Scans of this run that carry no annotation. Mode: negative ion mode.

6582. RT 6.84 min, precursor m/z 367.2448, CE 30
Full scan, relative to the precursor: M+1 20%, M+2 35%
strong (>30%): 255.9890 280.7286 360.0122

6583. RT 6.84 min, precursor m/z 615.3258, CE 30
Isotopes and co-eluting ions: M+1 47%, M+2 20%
strong (>30%): 283.2649 393.1979 396.1974 551.3101
medium (5-30%): 409.2024 410.2053 412.1916 552.3108 568.5343 597.4209

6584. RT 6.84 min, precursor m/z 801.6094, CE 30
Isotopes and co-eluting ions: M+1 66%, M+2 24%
strong (>30%): 469.3335
medium (5-30%): 279.2336 295.2653 470.3372
weak (<5%): 116.9289 196.8948 255.2334 277.2176 278.2214 281.2490

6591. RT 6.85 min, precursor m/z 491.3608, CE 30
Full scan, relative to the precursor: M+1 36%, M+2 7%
strong (>30%): 433.2648
medium (5-30%): 96.9604 434.2667
weak (<5%): 65.9458 99.9265 169.0104 175.1158 225.1074 331.2688 433.3260

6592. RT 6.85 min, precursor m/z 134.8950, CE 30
strong (>30%): 134.8951
weak (<5%): 102.9295

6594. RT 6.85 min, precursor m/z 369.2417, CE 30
strong (>30%): 109.9268 168.9900 323.1576 323.3339

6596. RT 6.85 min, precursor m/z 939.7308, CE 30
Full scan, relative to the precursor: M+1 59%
strong (>30%): 116.9290 469.3326
medium (5-30%): 99.9263 255.2336 279.2337 281.2481 457.3705 528.1891 542.2114 543.2141

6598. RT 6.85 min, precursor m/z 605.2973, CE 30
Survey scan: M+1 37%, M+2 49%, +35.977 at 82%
strong (>30%): 393.1962 551.3098
medium (5-30%): 116.9290 394.1991 552.3137
weak (<5%): 96.9599 255.2355 411.2108 541.2589 551.2007

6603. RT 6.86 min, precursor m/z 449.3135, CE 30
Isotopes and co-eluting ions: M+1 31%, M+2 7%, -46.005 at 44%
strong (>30%): 65.0062 102.9268 142.9001 271.0327 328.0397

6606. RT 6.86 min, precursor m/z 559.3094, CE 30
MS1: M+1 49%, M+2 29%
strong (>30%): 391.2350 559.3043
medium (5-30%): 190.0515 191.0548 225.1872 227.2028 392.2391 495.2352 515.3171 523.3265

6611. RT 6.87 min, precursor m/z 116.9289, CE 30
strong (>30%): 116.9289
weak (<5%): 99.9261

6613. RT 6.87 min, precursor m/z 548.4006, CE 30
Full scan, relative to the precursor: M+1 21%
strong (>30%): 548.4014
medium (5-30%): 241.2183 487.3841
weak (<5%): 60.9346 96.9606 152.9960 269.2495 488.3857 505.3973 512.1659

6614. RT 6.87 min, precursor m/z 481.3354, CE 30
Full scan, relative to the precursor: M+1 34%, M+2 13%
strong (>30%): 391.2350 481.3374
weak (<5%): 252.8707 390.9714 392.2405 465.2461

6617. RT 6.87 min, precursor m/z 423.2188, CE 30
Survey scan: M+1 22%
strong (>30%): 339.1245 423.2217
medium (5-30%): 272.0692 287.0920 354.1498 408.1962
weak (<5%): 298.1606 311.1292 326.1572 409.2025

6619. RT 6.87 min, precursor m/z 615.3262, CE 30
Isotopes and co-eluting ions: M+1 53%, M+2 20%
strong (>30%): 283.2650 552.3140
medium (5-30%): 284.2697 350.2379 393.2000 394.1974 396.1975 397.1972 412.1922 551.3120

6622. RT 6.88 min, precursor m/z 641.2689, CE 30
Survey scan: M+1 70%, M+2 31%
strong (>30%): 116.9288 463.2755 505.3214
medium (5-30%): 464.2778 470.2134 471.2130 506.3268 508.3247 595.3777
weak (<5%): 131.1502

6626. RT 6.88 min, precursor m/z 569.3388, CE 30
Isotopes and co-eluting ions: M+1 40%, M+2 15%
strong (>30%): 391.2350
medium (5-30%): 392.2374
weak (<5%): 255.2333 505.3221 523.3329 551.3098

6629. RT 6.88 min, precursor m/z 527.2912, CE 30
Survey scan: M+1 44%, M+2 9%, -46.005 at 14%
strong (>30%): 391.2353
medium (5-30%): 116.9289 392.2369 481.2856
weak (<5%): 391.1706 391.1846 393.2362 394.2384 463.2732 465.2582

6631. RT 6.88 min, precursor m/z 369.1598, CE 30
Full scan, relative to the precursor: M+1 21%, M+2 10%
strong (>30%): 55.0471 168.9898 209.0671 323.1555 323.3331
medium (5-30%): 65.0056 252.9048

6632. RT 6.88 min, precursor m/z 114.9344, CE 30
strong (>30%): 114.9345
weak (<5%): 71.0143 97.9314

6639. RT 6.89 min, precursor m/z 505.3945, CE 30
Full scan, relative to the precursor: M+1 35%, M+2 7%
strong (>30%): 505.3954
medium (5-30%): 96.9604
weak (<5%): 56.1560 282.9961

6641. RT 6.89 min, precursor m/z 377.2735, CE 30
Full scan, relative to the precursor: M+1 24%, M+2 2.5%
strong (>30%): 67.8192 84.3350 113.2873 138.0134 157.0667 161.7922 364.3114

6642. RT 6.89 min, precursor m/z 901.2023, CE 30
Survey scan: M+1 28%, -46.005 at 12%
strong (>30%): 96.9603 116.9289
medium (5-30%): 100.0841 114.9345 117.9291 255.2320 469.2098 529.3925 555.0992 750.4556

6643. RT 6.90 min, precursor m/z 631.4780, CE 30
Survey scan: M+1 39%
strong (>30%): 299.2025
medium (5-30%): 300.2053 461.0983 462.1000 463.0997 585.2999
weak (<5%): 297.2444 299.1578 584.3044 586.3000

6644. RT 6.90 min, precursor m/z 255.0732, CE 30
strong (>30%): 65.8836 122.1512 201.9338 208.2103 247.7622

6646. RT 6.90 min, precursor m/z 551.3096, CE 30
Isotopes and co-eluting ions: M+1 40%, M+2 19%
strong (>30%): 551.3093
medium (5-30%): 493.2316
weak (<5%): 391.2373 393.1969 419.2667 494.2330 511.2422

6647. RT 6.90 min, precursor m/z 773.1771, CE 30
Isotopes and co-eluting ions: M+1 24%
strong (>30%): 281.2495
medium (5-30%): 116.9289 178.8845 196.8953 282.2509 283.2653 309.2794 640.9959
weak (<5%): 168.0437 284.2681

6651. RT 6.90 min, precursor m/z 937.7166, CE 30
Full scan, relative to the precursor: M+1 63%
strong (>30%): 116.9289 279.2336 299.2028 526.1876 541.2105
medium (5-30%): 505.3201 540.2018 612.2281 613.2277 749.4545

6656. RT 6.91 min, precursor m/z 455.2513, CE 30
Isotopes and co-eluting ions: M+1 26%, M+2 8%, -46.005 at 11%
strong (>30%): 391.2352 409.2459
medium (5-30%): 392.2371 410.2479

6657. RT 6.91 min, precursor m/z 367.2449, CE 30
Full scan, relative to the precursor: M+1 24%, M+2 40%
strong (>30%): 349.1696
medium (5-30%): 51.9965 83.8729 309.1020 336.1012 336.1528

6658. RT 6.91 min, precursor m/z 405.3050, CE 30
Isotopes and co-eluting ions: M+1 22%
strong (>30%): 405.3059
weak (<5%): 96.9606 226.9867 231.1340 269.0342

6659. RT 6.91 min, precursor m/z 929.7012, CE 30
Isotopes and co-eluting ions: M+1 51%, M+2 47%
strong (>30%): 116.9289
medium (5-30%): 99.9260 117.9292
weak (<5%): 114.9344 255.2346 645.5401

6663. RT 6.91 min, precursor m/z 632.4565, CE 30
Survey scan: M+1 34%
strong (>30%): 632.4586
medium (5-30%): 299.2021
weak (<5%): 283.2272 300.2048 366.2317 461.0991 462.0990 463.0969 464.0985 586.3039

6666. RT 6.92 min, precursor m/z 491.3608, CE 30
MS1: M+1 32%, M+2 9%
strong (>30%): 433.2644
medium (5-30%): 434.2664
weak (<5%): 99.8860 175.1171 331.2702 433.2019 445.3605

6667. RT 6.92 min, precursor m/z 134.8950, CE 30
strong (>30%): 134.8951
weak (<5%): 102.9298

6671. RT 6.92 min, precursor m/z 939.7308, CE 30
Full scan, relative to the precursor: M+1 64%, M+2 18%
strong (>30%): 116.9289 457.3716
medium (5-30%): 117.9291 279.2321 365.9923 397.3915 527.1862 528.1844 542.2090 543.2100

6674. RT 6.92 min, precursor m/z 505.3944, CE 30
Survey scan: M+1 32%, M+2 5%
strong (>30%): 96.9605 461.1000
medium (5-30%): 98.9561 98.9641 253.2187 462.0991
weak (<5%): 88.9627 271.2318

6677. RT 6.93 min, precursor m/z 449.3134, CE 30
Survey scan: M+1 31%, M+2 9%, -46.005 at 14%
strong (>30%): 70.0932 256.0627 270.0363 271.0339 391.2228 413.1836

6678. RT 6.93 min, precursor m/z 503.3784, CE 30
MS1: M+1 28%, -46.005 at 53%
strong (>30%): 503.3789
weak (<5%): 55.9320 56.0432 96.9603

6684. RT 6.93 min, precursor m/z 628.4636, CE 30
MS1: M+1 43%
strong (>30%): 628.4640
medium (5-30%): 96.9605 461.0988 583.3000
weak (<5%): 297.2440 381.2082 409.2046 425.1982 575.1873 582.5482

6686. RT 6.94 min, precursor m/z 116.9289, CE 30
strong (>30%): 116.9289
weak (<5%): 99.9261

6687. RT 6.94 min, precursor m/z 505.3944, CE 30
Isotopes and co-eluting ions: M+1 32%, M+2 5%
strong (>30%): 96.9603 461.0990
medium (5-30%): 98.9565 98.9639 252.7739 400.8263 462.1004
weak (<5%): 97.0247

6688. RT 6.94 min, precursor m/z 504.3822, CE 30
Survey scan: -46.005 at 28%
strong (>30%): 504.3825
medium (5-30%): 55.9320 96.9604
weak (<5%): 56.0436 220.9184

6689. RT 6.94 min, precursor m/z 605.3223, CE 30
strong (>30%): 100.9339 116.9289 180.8909 350.2382
medium (5-30%): 351.2411 392.2471 393.1959 551.3087
weak (<5%): 394.1977 552.3149

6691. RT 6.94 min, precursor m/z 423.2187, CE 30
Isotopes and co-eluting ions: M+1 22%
strong (>30%): 423.2217
medium (5-30%): 272.0697 287.0936 339.1245 354.1479 380.2011 408.1958
weak (<5%): 298.1572 311.1305 326.1532

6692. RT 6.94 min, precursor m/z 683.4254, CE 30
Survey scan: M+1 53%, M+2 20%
strong (>30%): 505.3219
medium (5-30%): 506.3231
weak (<5%): 75.0090 269.2503 382.3734 391.2299 601.4914 602.4968 603.5048 637.4210

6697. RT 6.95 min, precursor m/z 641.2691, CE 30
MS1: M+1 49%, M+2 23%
strong (>30%): 116.9289 463.2748 505.3219
medium (5-30%): 464.2739 469.2154 470.2143 471.2148 506.3233 507.3188 508.3242

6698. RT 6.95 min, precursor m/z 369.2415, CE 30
strong (>30%): 168.9900 323.1563 323.3332
medium (5-30%): 125.0706

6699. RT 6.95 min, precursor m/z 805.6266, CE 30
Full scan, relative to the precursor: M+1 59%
strong (>30%): 281.2492 627.5225
medium (5-30%): 255.2336 256.2370 282.2527 283.2640 628.5254
weak (<5%): 168.0433 759.6191 760.6213

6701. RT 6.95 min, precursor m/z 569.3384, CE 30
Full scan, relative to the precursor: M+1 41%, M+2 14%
strong (>30%): 391.2349
medium (5-30%): 392.2374
weak (<5%): 255.2330 505.3214 523.3320

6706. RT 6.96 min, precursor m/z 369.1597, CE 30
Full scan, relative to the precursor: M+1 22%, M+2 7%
strong (>30%): 168.9903 323.1556 323.3328 346.0749
medium (5-30%): 232.2264 324.1574

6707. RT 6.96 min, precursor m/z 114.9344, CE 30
strong (>30%): 114.9344
weak (<5%): 71.0141 97.9315

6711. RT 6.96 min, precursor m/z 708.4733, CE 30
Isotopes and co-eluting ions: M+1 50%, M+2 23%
strong (>30%): 708.4745
weak (<5%): 96.9605 241.2178 255.2339 388.9692 541.2500 583.3000

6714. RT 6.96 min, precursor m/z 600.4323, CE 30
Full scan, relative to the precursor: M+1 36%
strong (>30%): 600.4321
weak (<5%): 79.9575 80.9654 116.9282 269.2130 294.2454 348.2239 397.1988 511.1692 554.5181

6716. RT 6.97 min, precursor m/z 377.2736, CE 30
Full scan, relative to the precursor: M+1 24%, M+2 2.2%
strong (>30%): 51.6823 63.4700 68.3652 79.4499 115.0858 196.1883

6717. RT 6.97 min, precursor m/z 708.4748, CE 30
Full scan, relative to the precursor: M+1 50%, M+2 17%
strong (>30%): 708.4747
weak (<5%): 241.2178 255.2338 388.9673 662.6079

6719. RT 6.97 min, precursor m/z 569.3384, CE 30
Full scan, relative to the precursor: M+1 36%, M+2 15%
strong (>30%): 391.2353 392.2375 393.2352
medium (5-30%): 80.9655 394.2356
weak (<5%): 391.1704 506.3270 507.3254 524.3334 525.3338

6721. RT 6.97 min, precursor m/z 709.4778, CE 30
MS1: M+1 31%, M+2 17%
strong (>30%): 709.4773
weak (<5%): 96.9604 116.9291 152.9963 253.2178 279.2331 388.9685 438.3709 541.2509 583.2997

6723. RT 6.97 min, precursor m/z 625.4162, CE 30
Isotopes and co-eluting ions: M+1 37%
strong (>30%): 625.4161
weak (<5%): 69.4922

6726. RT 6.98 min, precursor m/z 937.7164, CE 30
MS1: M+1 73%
strong (>30%): 116.9289 279.2343 526.1879 541.2099
medium (5-30%): 100.9343 540.2027 542.2166 612.2282 749.4572 891.5387

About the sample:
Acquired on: Thermo Orbitrap Exploris 120
Material: sterilized milk culture
Strain: isolate GR1
Treatment: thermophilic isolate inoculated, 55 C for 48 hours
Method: negative ion mode
Group: thermophile
Sample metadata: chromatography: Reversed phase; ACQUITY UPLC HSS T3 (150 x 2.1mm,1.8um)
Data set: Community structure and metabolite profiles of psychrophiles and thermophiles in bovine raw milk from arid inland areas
